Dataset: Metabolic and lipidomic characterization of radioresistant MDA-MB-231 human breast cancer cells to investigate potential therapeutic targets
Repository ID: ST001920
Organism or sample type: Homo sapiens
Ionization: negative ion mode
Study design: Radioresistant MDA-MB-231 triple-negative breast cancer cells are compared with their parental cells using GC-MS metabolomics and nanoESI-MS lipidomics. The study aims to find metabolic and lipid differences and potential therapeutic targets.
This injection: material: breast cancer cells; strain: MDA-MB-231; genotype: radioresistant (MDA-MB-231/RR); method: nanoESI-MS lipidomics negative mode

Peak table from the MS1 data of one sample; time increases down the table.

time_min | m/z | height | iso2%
0.82 | 592.0 | 4.6e3 | -
0.82 | 565.7 | 4.5e3 | -
0.83 | 747.3 | 5.9e3 | -
0.83 | 805.9 | 4.2e3 | -
0.83 | 632.3 | 4.1e3 | -
0.83 | 835.8 | 4.0e3 | -
0.83 | 640.1 | 3.7e3 | -
0.83 | 552.1 | 3.6e3 | -
0.83 | 764.6 | 3.2e3 | -
0.83 | 820.5 | 2.9e3 | -
0.83 | 717.6 | 2.7e3 | -
0.83 | 607.1 | 6.9e3 | -
0.83 | 559.3 | 6.2e3 | -
0.83 | 580.0 | 6.0e3 | -
0.83 | 818.4 | 5.5e3 | -
0.83 | 535.9 | 6.5e3 | -
0.83 | 557.2 | 4.4e3 | -
0.83 | 630.3 | 3.6e3 | -
0.83 | 792.5 | 3.6e3 | -
0.83 | 861.7 | 3.1e3 | -
0.83 | 774.0 | 2.6e3 | -
0.83 | 718.6 | 6.4e3 | -
0.83 | 616.3 | 6.1e3 | -
0.83 | 631.1 | 4.4e3 | -
0.83 | 558.4 | 4.2e3 | -
0.83 | 764.5 | 3.3e3 | -
0.83 | 641.1 | 3.3e3 | -
0.83 | 575.5 | 3.2e3 | -
0.83 | 888.6 | 2.9e3 | -
0.83 | 551.5 | 2.8e3 | -
0.83 | 751.6 | 2.8e3 | -
0.83 | 805.1 | 2.7e3 | -
0.84 | 805.8 | 4.7e3 | -
0.84 | 784.2 | 4.5e3 | -
0.84 | 834.2 | 4.5e3 | -
0.84 | 1068.5 | 3.8e3 | -
0.84 | 606.1 | 3.6e3 | -
0.84 | 1038.4 | 3.3e3 | -
0.84 | 534.2 | 3.3e3 | -
0.84 | 1088.5 | 2.7e3 | -
